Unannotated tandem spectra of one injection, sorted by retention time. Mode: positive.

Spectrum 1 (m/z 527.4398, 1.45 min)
(59.0614 1177)
(59.0683 867)
(104.1130 691)
(184.0688 3521)
(386.2758 444)
(409.1170 1826)
(510.3315 4591)
(527.4440 10000)

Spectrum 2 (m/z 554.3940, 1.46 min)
(184.0733 2944)
(478.3286 516)
(496.3415 10000)
(554.3915 1451)

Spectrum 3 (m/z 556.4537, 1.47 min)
(184.0731 789)
(361.2730 423)
(371.2230 428)
(379.2883 726)
(391.3639 743)
(405.3748 409)
(467.3837 469)
(497.3388 924)
(498.3467 4451)
(503.4112 3044)
(521.4233 10000)
(526.3049 931)
(539.4291 4895)
(556.4615 1003)

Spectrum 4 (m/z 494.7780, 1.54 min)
(88.1136 596)
(104.1093 648)
(166.0645 1966)
(184.0782 10000)
(478.3310 3334)

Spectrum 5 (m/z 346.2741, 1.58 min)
(98.9852 3818)
(143.0173 443)
(156.0097 463)
(174.9928 2893)
(176.9908 822)
(177.0020 493)
(226.0109 1300)
(250.9997 2250)
(252.9983 2947)
(256.0245 790)
(284.0159 416)
(295.1927 637)
(302.0377 859)
(329.0096 10000)

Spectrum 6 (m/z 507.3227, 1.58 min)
(86.1002 565)
(104.1127 230)
(184.0730 1576)
(459.2364 967)
(459.2571 1015)
(478.3211 740)
(496.3438 10000)
(507.3253 8257)

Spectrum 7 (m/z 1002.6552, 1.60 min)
(104.1086 104)
(184.0710 118)
(478.3216 94)
(496.3367 882)
(506.3536 86)
(510.3513 67)
(518.3247 364)
(754.9953 136)
(954.6000 59)
(991.6743 2163)
(992.6629 75)
(1002.6588 10000)

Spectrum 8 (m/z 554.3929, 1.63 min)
(104.1076 351)
(184.0735 1305)
(478.3274 641)
(496.3415 10000)
(554.3932 1427)

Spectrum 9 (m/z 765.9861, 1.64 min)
(104.1080 604)
(459.2513 2502)
(496.3590 462)
(518.3234 10000)
(519.3129 526)
(519.3352 595)
(765.9866 3330)

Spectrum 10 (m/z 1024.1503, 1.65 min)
(104.1041 137)
(502.3502 76)
(510.3511 122)
(510.3746 51)
(518.3222 77)
(519.3220 62)
(528.3655 93)
(763.4791 205)
(775.9957 213)
(776.4695 56)
(776.4924 179)
(927.5190 144)
(952.5504 167)
(1024.1580 10000)

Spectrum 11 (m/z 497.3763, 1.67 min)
(86.0978 469)
(104.1082 2187)
(105.1112 621)
(125.0003 754)
(166.0626 251)
(184.0740 10000)
(185.0770 3007)
(314.2791 610)
(420.2592 325)
(479.3335 5824)
(495.7616 384)

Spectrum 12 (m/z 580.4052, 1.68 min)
(104.1076 217)
(184.0740 1288)
(504.3469 591)
(522.3566 10000)
(580.4109 1427)

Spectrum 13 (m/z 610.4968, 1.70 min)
(184.0737 1187)
(403.3591 714)
(435.3459 875)
(447.2473 1234)
(496.3456 812)
(522.3602 1907)
(523.3615 10000)
(539.4396 773)
(550.2640 1251)
(550.3444 663)
(557.4579 4111)
(575.4661 7446)
(593.4814 4707)
(610.5005 2522)

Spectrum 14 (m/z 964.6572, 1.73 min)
(459.2478 790)
(496.3469 204)
(518.3226 10000)
(544.3400 2373)
(757.3903 201)
(860.5061 340)
(964.6619 1807)

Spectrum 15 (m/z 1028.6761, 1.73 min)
(104.1092 86)
(184.0784 69)
(496.3406 113)
(518.3206 576)
(519.3081 173)
(519.3367 231)
(522.3563 1234)
(532.3359 565)
(533.3383 351)
(544.3385 610)
(560.3079 479)
(865.3809 968)
(966.4849 79)
(1028.6746 10000)

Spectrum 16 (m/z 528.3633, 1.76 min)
(86.0953 97)
(104.1085 538)
(161.0155 195)
(339.2805 207)
(345.2903 260)
(425.2369 72)
(425.2626 324)
(468.2791 76)
(469.2866 3406)
(478.3229 153)
(528.3671 10000)

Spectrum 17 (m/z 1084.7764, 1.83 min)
(485.2651 885)
(518.3264 219)
(544.3390 10000)
(545.3423 206)
(1084.7788 5908)

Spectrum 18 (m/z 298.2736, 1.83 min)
(127.0882 3523)
(135.1176 3631)
(196.1493 2187)
(256.1331 10000)
(281.1216 5238)

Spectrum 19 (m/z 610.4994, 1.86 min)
(279.2325 1495)
(389.3385 854)
(403.3545 1200)
(435.3470 1710)
(447.2463 613)
(463.3430 583)
(511.3711 612)
(522.3560 884)
(523.3622 2415)
(539.4396 745)
(557.4601 5029)
(575.4696 10000)
(593.4799 7310)
(610.5024 4329)

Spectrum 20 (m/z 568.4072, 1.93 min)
(104.1076 234)
(184.0737 1215)
(492.3469 649)
(510.3578 10000)
(568.4124 1409)

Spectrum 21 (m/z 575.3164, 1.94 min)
(59.0643 666)
(411.1283 428)
(487.3158 465)
(532.3243 324)
(575.3154 10000)

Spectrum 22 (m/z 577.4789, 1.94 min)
(59.0623 1044)
(104.1098 154)
(139.1091 178)
(147.1194 1006)
(165.1248 97)
(375.3209 146)
(413.2833 460)
(460.1920 162)
(478.1770 495)
(541.4503 175)
(546.3137 2644)
(559.4725 1843)
(577.4826 10000)

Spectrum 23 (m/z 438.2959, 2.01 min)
(142.0265 135)
(155.0122 376)
(256.9618 181)
(257.9674 182)
(266.2867 2430)
(284.2962 1155)
(364.2638 72)
(378.1996 220)
(420.2888 1262)
(438.2985 10000)

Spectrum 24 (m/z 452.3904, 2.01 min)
(239.1520 2821)
(271.9449 5014)
(353.3294 1143)
(389.3528 10000)
(392.1685 3614)
(417.3262 4968)
(417.3550 2484)
(435.3635 8455)

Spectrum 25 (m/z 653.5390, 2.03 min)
(59.0621 878)
(510.3568 218)
(532.3264 668)
(532.3703 223)
(549.3234 1169)
(617.3066 600)
(653.5479 10000)

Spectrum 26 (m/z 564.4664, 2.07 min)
(340.2572 1620)
(389.3449 1237)
(415.3163 895)
(433.3401 3350)
(493.4138 1022)
(504.2539 1643)
(504.2956 892)
(505.2499 939)
(506.3612 3881)
(511.4024 1087)
(511.4324 709)
(529.4214 4664)
(529.4446 1010)
(547.4341 10000)

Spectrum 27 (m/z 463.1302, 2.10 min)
(207.0408 6109)
(223.0551 1586)
(223.0706 7929)
(281.0554 5339)
(355.0807 10000)
(371.1128 2045)

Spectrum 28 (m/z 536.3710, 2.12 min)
(104.1096 310)
(125.0013 122)
(184.0724 1559)
(279.2264 100)
(281.0529 290)
(465.3695 130)
(501.3693 101)
(501.3967 471)
(518.3490 188)
(518.3641 761)
(518.3793 847)
(519.1263 171)
(519.4086 1078)
(536.3738 10000)

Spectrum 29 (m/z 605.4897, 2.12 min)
(59.0599 1028)
(233.1900 1054)
(325.2413 1090)
(349.1942 1129)
(353.2041 1947)
(441.3151 1451)
(485.2946 3328)
(485.3088 761)
(487.2728 1525)
(488.2827 2098)
(545.2788 1210)
(547.3587 10000)
(587.4312 837)
(588.4271 837)

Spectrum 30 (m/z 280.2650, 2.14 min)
(98.9768 10000)
(149.0221 6405)
(150.0285 5324)
(158.9974 3670)
(159.0305 5819)
(160.0374 6320)
(196.1092 1689)
(201.0493 2660)
(202.0499 5771)
(220.0596 3776)
(220.0954 6105)
(238.1565 2481)
(263.2417 3697)
(280.2621 5611)

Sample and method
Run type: pooled QC
Method: QTOF positive mode
Dataset: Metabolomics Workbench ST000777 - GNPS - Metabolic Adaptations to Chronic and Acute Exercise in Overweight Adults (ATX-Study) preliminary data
